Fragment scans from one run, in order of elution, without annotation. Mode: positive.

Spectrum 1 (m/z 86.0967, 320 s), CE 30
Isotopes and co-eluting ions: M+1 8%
69.0701 7
86.0966 100

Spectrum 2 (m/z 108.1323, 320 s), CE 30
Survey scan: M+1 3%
58.0654 2
59.0733 1
60.0811 12
61.0874 7
108.1324 100

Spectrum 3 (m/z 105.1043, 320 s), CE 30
58.0655 6
59.0689 7
60.0812 70
61.0845 100

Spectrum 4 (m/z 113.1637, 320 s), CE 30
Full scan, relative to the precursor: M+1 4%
66.1155 1
69.1375 26
113.1638 100

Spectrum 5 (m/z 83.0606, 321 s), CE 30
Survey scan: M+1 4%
56.0499 2
83.0606 100

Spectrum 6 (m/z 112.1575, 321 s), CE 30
68.1313 25
69.1375 6
112.1575 100

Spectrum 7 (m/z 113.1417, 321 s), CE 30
69.1375 100

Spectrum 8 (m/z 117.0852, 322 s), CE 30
58.4402 3
66.2604 3
74.7360 3
80.4818 3
89.0905 7
117.0854 100

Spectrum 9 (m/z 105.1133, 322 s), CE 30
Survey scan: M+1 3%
58.0655 1
59.0688 1
60.0811 11
61.0845 16
105.1107 100

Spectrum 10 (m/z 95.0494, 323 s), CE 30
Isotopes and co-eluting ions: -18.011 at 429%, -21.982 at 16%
67.0546 9
95.0495 100

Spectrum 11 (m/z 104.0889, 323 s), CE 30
58.0656 7
60.0812 100

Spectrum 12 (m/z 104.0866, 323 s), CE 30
58.0655 7
59.0735 3
60.0811 100

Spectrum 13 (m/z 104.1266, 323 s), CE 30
58.0655 8
59.0734 2
60.0811 100

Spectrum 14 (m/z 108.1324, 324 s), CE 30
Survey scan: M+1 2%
58.0655 2
60.0811 11
61.0874 6
108.1324 100

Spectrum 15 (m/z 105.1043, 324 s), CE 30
58.0656 6
59.0689 7
60.0811 72
61.0845 100

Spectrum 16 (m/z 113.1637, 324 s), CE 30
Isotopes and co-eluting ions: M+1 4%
70.0654 100
77.9331 82
88.9874 70

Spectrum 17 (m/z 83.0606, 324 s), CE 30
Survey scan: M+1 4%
56.0499 2
83.0606 100

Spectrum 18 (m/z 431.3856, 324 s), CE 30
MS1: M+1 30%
67.0544 61
95.0850 100
154.1302 59
175.1482 65

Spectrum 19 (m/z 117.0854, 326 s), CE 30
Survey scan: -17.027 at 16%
67.5574 5
89.0905 9
96.7593 5
112.4833 5
117.0852 100

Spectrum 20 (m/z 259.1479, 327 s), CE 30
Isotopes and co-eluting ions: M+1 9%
59.0604 72
75.2106 77
139.3032 73
162.4450 83
162.5190 100
177.8096 90
204.4070 96
218.4232 92

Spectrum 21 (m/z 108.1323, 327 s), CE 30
60.0811 9
61.0874 3
81.9802 2
108.1324 100

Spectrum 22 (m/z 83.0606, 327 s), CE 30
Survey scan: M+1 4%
56.0499 2
83.0606 100

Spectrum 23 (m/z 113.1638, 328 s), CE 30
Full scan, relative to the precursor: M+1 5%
65.0190 12
70.0653 100
96.0810 77

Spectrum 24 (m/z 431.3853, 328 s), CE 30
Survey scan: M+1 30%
95.0855 64
266.9240 47
304.1921 100
428.2776 50

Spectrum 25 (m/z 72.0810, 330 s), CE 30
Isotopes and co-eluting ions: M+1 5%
55.0547 3
72.0810 100

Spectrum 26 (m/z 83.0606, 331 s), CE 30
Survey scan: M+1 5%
56.0499 2
83.0605 100

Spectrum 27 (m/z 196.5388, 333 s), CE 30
81.0700 66
84.0446 100
95.0856 97

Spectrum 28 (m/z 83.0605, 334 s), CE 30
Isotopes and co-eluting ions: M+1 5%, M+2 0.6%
56.0499 2
83.0606 100

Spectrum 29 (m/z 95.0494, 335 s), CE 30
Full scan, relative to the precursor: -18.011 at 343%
67.0546 15
95.0495 100

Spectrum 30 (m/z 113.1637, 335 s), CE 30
56.9242 14
70.0654 96
96.0810 100

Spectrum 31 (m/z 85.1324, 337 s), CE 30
66.1156 46
68.1297 100
85.1324 49

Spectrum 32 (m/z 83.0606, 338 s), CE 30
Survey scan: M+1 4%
56.0499 2
83.0606 100

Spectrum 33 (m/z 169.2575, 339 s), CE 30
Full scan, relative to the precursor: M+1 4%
81.0701 44
85.1156 34
85.1204 38
109.0654 100

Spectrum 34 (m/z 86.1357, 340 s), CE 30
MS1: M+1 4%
67.1130 7
67.1190 48
68.1296 1
69.1269 14
69.1330 100
86.1356 49

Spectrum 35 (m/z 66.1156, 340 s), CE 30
62.0874 2
66.1156 100

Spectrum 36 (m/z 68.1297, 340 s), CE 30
66.1156 100
68.1297 5

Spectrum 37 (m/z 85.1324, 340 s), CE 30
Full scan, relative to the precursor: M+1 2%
66.1156 47
68.1297 100
85.1324 49

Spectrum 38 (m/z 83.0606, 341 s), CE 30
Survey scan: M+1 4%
56.0499 2
83.0606 100

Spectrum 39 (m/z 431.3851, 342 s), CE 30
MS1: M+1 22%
61.4605 97
67.4375 100
97.1796 91
126.1332 84
184.5393 85

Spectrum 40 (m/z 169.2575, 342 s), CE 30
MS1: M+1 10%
81.0700 31
98.0376 22
109.0653 100
123.0810 34

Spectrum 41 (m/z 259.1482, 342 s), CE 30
82.9915 88
135.0252 90
163.8135 100
203.8638 89

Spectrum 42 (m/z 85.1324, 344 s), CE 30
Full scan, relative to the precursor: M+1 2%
66.1156 48
68.1297 100
85.1324 48

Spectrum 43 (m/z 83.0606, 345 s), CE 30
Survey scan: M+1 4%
56.0499 2
83.0605 100

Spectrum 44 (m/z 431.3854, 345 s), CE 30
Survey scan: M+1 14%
61.4361 16
77.2172 18
92.0705 16
99.2698 16
112.3903 19
197.1508 100
244.7060 19

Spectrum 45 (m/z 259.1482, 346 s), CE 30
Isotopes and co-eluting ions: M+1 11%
196.7949 100
222.5004 21
239.6490 19
250.1772 18

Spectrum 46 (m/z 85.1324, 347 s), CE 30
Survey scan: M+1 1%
66.1156 47
68.1297 100
85.1324 45

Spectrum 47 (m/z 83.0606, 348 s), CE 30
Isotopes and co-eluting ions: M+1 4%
56.0499 2
83.0606 100

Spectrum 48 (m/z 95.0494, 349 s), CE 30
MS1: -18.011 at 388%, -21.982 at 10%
67.0543 15
95.0494 100

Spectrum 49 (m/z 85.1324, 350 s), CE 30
66.1156 49
68.1297 100
85.1324 44

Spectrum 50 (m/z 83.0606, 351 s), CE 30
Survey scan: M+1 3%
56.0499 2
83.0606 100

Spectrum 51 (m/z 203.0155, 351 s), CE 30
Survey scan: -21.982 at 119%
87.9772 100
105.0035 65
142.9835 16
203.0154 64

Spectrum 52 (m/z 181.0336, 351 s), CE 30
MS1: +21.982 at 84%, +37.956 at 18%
123.0811 100
139.1089 68

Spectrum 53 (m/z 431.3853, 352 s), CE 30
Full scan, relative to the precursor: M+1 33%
57.5280 42
81.0697 48
81.8908 42
158.5653 42
198.1019 100
214.4717 47

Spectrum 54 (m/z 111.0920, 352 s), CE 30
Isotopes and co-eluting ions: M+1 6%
70.0653 22
111.0919 100

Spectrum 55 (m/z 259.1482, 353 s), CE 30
127.0619 100
128.0462 33
179.0576 26
203.8639 24

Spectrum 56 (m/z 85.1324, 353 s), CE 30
52.3223 2
65.3246 2
66.1156 45
68.1297 100
73.4364 2
85.1324 42

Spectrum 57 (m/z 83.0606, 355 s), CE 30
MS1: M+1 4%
56.0499 2
83.0606 100

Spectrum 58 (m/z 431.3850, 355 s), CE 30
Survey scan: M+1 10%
82.8682 50
93.5778 47
95.0856 100
169.6789 47
208.9263 59
222.6896 43

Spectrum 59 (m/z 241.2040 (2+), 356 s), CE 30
57.0702 1
58.0655 100
81.0701 12
84.0808 6
123.1171 28
124.1203 1
140.1436 9
241.2043 51
342.2647 59
343.2684 6
464.3763 1

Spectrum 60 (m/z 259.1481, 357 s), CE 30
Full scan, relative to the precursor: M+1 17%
73.1596 81
85.2707 84
127.4041 100

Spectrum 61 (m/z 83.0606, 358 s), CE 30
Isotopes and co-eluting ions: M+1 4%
56.0499 2
83.0606 100

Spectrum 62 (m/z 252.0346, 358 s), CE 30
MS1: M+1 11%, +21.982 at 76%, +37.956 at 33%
51.1890 4
73.7375 5
164.3896 4
235.0080 100

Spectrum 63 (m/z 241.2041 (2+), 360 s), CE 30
58.0655 100
58.7622 6
123.1169 34
125.1349 8
161.5905 7
181.2797 7
202.6703 11
204.3904 7
220.4946 6
241.2046 59
276.4536 6
342.2646 63
372.3411 6

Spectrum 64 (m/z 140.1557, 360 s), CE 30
63.1158 2
66.5812 2
69.4542 2
78.1189 20
89.3715 2
90.2425 2
96.1293 18
115.1684 2
136.7908 3
140.1556 100

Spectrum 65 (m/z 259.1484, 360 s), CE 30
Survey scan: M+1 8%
57.4548 16
66.1082 16
77.9263 15
132.1735 19
182.7201 17
196.7432 100
229.0845 16
235.3015 20

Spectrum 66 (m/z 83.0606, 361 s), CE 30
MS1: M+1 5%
56.0499 2
83.0606 100

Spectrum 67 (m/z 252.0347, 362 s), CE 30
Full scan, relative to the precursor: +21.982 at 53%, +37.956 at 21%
61.4945 3
63.4768 4
68.7279 3
124.3360 4
214.3967 4
235.0081 100

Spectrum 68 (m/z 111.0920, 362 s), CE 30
70.0653 23
111.0919 100

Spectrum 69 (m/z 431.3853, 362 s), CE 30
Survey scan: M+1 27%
81.0702 100
173.1319 82
338.2551 83
352.9710 81

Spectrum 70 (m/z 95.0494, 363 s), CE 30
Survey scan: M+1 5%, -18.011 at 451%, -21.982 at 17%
67.0543 10
95.0493 100

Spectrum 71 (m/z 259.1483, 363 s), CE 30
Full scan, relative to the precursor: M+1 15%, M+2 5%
64.1290 79
78.6455 73
127.1212 83
177.0828 79
199.5775 100
213.0143 77

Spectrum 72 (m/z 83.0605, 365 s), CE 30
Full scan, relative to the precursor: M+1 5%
56.0499 2
83.0605 100

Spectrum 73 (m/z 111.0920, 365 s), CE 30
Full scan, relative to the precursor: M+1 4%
70.0653 22
111.0919 100

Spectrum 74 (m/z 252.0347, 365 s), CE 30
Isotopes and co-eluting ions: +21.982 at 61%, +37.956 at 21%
149.0839 5
235.0082 100
249.1055 5

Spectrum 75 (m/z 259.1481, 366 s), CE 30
61.4703 30
64.7137 37
138.9335 33
199.5716 100

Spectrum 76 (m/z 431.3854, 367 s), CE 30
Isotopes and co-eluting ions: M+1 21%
286.1158 30
310.2606 31
356.2670 100
389.7162 30

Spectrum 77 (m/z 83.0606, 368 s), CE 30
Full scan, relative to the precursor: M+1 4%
56.0499 2
83.0606 100

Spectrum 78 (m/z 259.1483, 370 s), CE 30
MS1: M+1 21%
66.5765 62
81.1867 68
94.1346 82
100.0860 64
167.1978 59
200.6457 100
200.6635 67
210.2544 71

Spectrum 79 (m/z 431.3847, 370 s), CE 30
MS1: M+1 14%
51.2024 87
52.1493 98
151.9223 99
401.7867 100

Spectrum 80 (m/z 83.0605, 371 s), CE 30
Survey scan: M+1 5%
56.0499 2
83.0606 100

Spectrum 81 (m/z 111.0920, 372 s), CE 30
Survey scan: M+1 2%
70.0654 21
111.0920 100

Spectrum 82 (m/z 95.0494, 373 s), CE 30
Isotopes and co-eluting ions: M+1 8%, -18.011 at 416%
67.0544 14
95.0494 100

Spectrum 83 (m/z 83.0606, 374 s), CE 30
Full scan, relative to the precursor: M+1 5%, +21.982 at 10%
56.0499 2
83.0606 100

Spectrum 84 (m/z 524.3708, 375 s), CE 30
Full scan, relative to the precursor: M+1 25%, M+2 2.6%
59.0607 100
524.3711 1

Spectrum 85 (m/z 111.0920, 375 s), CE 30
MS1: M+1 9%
70.0653 24
111.0919 100

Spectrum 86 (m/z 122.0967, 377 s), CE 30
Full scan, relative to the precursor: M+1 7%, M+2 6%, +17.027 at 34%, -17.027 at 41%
79.0543 1
122.0967 100

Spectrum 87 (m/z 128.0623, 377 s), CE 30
63.4231 2
84.1772 2
117.8601 3
128.0624 100

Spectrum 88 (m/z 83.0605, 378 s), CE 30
56.0498 2
83.0606 100

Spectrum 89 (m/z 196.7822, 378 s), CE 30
67.0544 46
81.0699 89
84.0445 100
95.0859 99

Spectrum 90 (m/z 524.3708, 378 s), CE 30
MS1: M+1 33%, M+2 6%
59.0607 100
524.3717 1

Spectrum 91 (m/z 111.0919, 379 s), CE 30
70.0653 22
111.0920 100

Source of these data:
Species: Homo sapiens
Acquired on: Thermo Q Exactive Plus Orbitrap
Run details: time: time point 19; method: HILIC, positive mode; material: jejunum lumen supernatant; factor: Time point 19
Study: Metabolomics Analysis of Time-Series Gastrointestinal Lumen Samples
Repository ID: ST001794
